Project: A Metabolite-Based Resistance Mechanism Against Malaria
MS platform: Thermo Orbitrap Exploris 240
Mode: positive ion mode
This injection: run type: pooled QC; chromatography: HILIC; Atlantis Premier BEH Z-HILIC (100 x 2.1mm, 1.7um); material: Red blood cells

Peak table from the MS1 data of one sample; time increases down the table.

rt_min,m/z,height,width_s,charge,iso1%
0.89,228.2681,2.2e5,5,-,-
0.89,177.0906,2.1e5,5,-,-
0.89,342.2116,2.1e5,5,-,-
0.89,528.2331,2.0e5,4,-,-
0.89,116.1067,2.0e5,8,-,-
0.89,409.1599,1.7e5,6,-,-
0.89,285.1228,1.6e5,4,-,-
0.89,240.0862,1.6e5,6,-,-
0.89,421.1595,1.6e5,4,-,-
0.89,228.1226,1.4e5,4,-,-
0.89,416.2667,1.2e5,4,-,-
0.89,540.2330,1.2e5,6,-,-
0.89,371.0995,1.2e5,4,-,-
0.89,599.2487,1.1e5,6,-,-
0.89,395.1806,1.1e5,5,-,-
0.89,524.2016,9.9e4,5,-,-
0.89,384.2584,9.3e4,4,-,-
0.89,228.1589,8.2e4,4,-,-
0.89,318.1905,8.1e4,11,-,-
0.89,115.0751,7.5e4,5,-,-
0.90,393.1650,6.1e5,4,-,-
0.90,298.1855,6.0e5,6,-,-
0.90,412.3414,4.7e5,4,-,-
0.90,422.3258,4.3e5,4,-,-
0.90,633.2543,4.2e5,4,-,-
0.90,450.3569,3.7e5,4,-,-
0.90,268.1751,3.5e5,3,-,-
0.90,210.1333,3.1e5,5,-,-
0.90,210.1119,2.8e5,8,-,-
0.90,448.3413,2.7e5,3,-,-
0.90,87.0438,2.5e5,5,-,-
0.90,355.1258,2.3e5,4,-,-
0.90,445.2874,2.3e5,6,-,-
0.90,198.1485,2.2e5,6,-,-
0.90,423.2743,2.1e5,5,-,-
0.90,647.2698,1.6e5,4,-,-
0.90,349.1388,1.4e5,6,-,-
0.90,216.1590,1.3e5,4,-,-
0.90,252.1801,1.0e5,6,-,-
0.90,181.0856,8.6e4,6,-,-
0.92,608.3837,6.6e5,3,-,-
0.92,193.1431,6.5e5,3,-,-
0.92,270.1908,6.0e5,3,-,-
0.92,179.1275,6.0e5,3,-,-
0.92,223.1537,5.6e5,5,-,-
0.92,650.4378,5.0e5,5,1,44
0.92,652.4098,4.8e5,4,-,-
0.92,391.1493,4.0e5,4,-,-
0.92,363.1545,3.6e5,6,-,-
0.92,274.1281,3.3e5,4,-,-
0.92,401.2612,2.4e5,5,-,-
0.92,244.1175,2.3e5,7,-,-
0.92,379.2482,2.2e5,4,-,-
0.92,154.0860,2.1e5,6,-,-
0.92,636.4226,1.8e5,4,-,-
0.93,518.3218,6.4e5,3,-,-
0.93,133.0857,6.0e5,3,-,-
0.93,287.0803,5.4e5,4,-,-
0.93,594.3756,5.1e5,3,1,30
0.93,302.1017,5.0e5,3,-,-
0.93,170.1173,5.0e5,4,-,-
0.93,703.5734,4.9e5,5,1,56
0.93,177.1118,4.3e5,4,-,-
0.93,238.1646,4.2e5,4,-,-
0.93,253.1642,3.9e5,4,-,-
0.93,666.4332,3.7e5,3,1,34
0.93,188.1278,3.7e5,4,-,-
0.93,347.1231,2.9e5,4,-,-
0.93,328.2324,2.9e5,7,-,-
0.93,212.1642,2.7e5,3,-,-
0.93,440.3365,2.7e5,4,-,-
0.93,226.1645,2.5e5,3,-,-
0.93,139.1227,2.4e5,5,-,-
0.93,175.0961,2.4e5,4,-,-
0.93,628.3819,2.4e5,3,2,39
0.93,214.1070,2.3e5,5,-,-
0.93,122.0962,2.2e5,5,-,-
0.93,274.2009,2.2e5,5,-,-
0.93,606.3688,2.1e5,5,-,-
0.93,650.3950,1.8e5,4,2,83
0.93,246.0968,1.8e5,7,-,-
0.93,232.1179,1.8e5,4,-,-
0.93,200.0915,1.7e5,3,-,-
0.93,215.1248,1.5e5,4,-,-
0.93,584.3559,1.5e5,4,2,102
0.93,379.1493,1.4e5,4,-,-
0.93,562.3422,1.3e5,5,2,75
0.93,178.1223,1.3e5,8,-,-
0.93,672.4077,1.3e5,4,-,-
0.93,542.2075,1.2e5,5,-,-
0.93,675.5424,1.2e5,5,-,-
0.93,560.2184,9.6e4,4,-,-
0.95,184.9852,6.2e5,7,-,-
0.95,190.9791,5.0e5,3,-,-
0.95,76.0391,4.4e5,65,-,-
0.95,185.9831,3.9e5,7,-,-
0.95,89.0595,3.8e5,5,-,-
0.95,184.1442,3.4e5,3,-,-
0.95,243.2791,2.6e5,4,-,-
0.95,261.1113,2.0e5,4,-,-
0.95,149.9525,1.8e5,3,-,-
0.95,302.1958,1.7e5,8,-,-
0.95,277.0851,1.2e5,3,-,-
0.95,180.1016,7.5e4,11,-,-
0.95,137.0455,7.3e4,22,-,-
0.96,100.1118,2.7e5,14,-,-
0.96,186.9807,2.0e5,9,-,-
0.96,118.1224,8.6e4,6,-,-
0.98,118.0860,3.1e5,18,-,-
0.98,97.0758,2.8e5,8,-,-
0.98,90.0911,1.3e5,18,-,-
0.98,131.1176,1.1e5,20,-,-
1.03,284.1870,1.7e5,10,1,13
1.10,123.0550,5.0e5,11,-,-
1.10,196.1540,3.8e5,9,-,-
1.12,168.1227,4.0e5,12,1,7
1.12,189.0520,2.5e5,12,-,-
1.12,240.1609,2.2e5,8,-,-
1.12,217.0850,8.4e4,12,-,-
1.12,232.1539,7.6e4,10,-,-
1.13,146.0598,1.3e5,4,-,-
1.13,124.0584,1.2e5,4,-,-
1.13,80.0203,1.1e5,4,-,-
1.13,298.0964,8.4e4,5,-,-
1.20,130.1588,3.0e5,6,-,-
1.20,171.1489,2.6e5,4,-,-
1.23,113.1071,2.8e5,19,1,9
1.23,139.1227,1.6e5,16,1,8
1.24,375.3210,2.9e5,16,1,23
1.24,115.1227,1.6e5,16,-,-
1.27,60.0442,3.4e5,6,-,-
1.27,88.0754,3.0e5,6,-,-
1.30,79.0196,1.9e5,19,-,-
1.34,709.5133,1.9e5,20,-,-
1.35,343.3312,8.0e4,21,-,-
1.37,111.0914,5.8e5,11,-,-
1.37,144.9819,2.0e5,13,-,-
1.37,310.2218,1.3e5,6,-,-
1.37,146.9801,9.8e4,10,-,-
1.38,708.5100,4.1e5,19,-,-
1.38,287.0802,1.8e5,18,1,11
1.38,476.3056,1.3e5,16,1,26
1.38,520.3315,7.9e4,15,-,-
1.40,344.2272,4.3e5,6,1,13
1.40,388.2534,2.7e5,14,1,21
1.40,198.0757,1.8e5,6,-,-
1.40,432.2795,1.7e5,16,1,26
1.40,253.2634,1.3e5,19,1,19
1.40,228.2681,1.2e5,19,-,-
1.40,354.2480,1.0e5,5,-,-
1.41,212.0914,6.3e5,4,1,12
1.41,414.3570,4.6e5,4,-,-
1.41,283.1747,3.2e5,6,1,10
1.41,393.1650,2.9e5,5,1,20
1.41,328.2324,2.9e5,5,1,14
1.41,347.1596,2.7e5,4,-,-
1.41,654.1313,2.4e5,3,-,-
1.41,64.0156,1.5e5,18,-,-
1.41,278.0986,1.4e5,4,-,-
1.41,360.3618,1.1e5,28,-,-
1.41,528.2328,8.8e4,4,-,-
1.43,372.3101,6.3e5,4,-,-
1.43,274.2736,5.2e5,4,1,17
1.43,386.3259,4.0e5,3,-,-
1.43,261.1304,3.8e5,4,-,-
1.43,167.1540,3.6e5,4,-,-
1.43,170.1172,3.5e5,4,-,-
1.43,315.1334,3.4e5,4,1,17
1.43,398.3258,3.4e5,3,-,-
1.43,60.0442,3.0e5,9,-,-
1.43,277.1043,3.0e5,4,-,-
1.43,318.2997,2.6e5,4,-,-
1.43,188.1278,2.3e5,4,-,-
1.43,619.1624,2.0e5,6,1,37
1.43,214.2525,1.5e5,7,-,-
1.43,333.1439,1.4e5,8,-,-
1.43,296.2063,1.0e5,4,-,-
1.43,328.2131,1.0e5,6,-,-
1.43,344.2788,8.7e4,4,1,20
1.44,68.4642,1.3e5,3,-,-
1.44,182.1899,9.9e4,7,-,-
1.46,212.1489,5.3e5,5,1,7
1.46,217.1042,5.0e5,4,1,10
1.46,284.1870,4.5e5,4,1,9
1.46,233.0782,3.2e5,6,-,-
1.46,89.0595,1.5e5,6,-,-
1.46,177.1118,1.3e5,5,-,-
1.46,133.0856,1.3e5,6,-,-
1.46,101.0707,1.1e5,4,-,-
1.46,261.1111,9.7e4,4,-,-
1.46,283.1906,9.6e4,6,-,-
1.49,76.0391,3.9e5,6,-,-
1.49,391.1492,1.9e5,7,1,24
1.49,697.2109,1.5e5,6,1,47
1.49,556.4409,7.6e4,41,-,-
1.49,352.2323,7.3e4,21,-,-
1.49,706.1435,7.2e4,4,-,-
1.50,68.5757,5.1e5,4,-,-
1.50,114.0659,2.2e5,86,-,-
1.50,674.1338,1.6e5,6,-,-
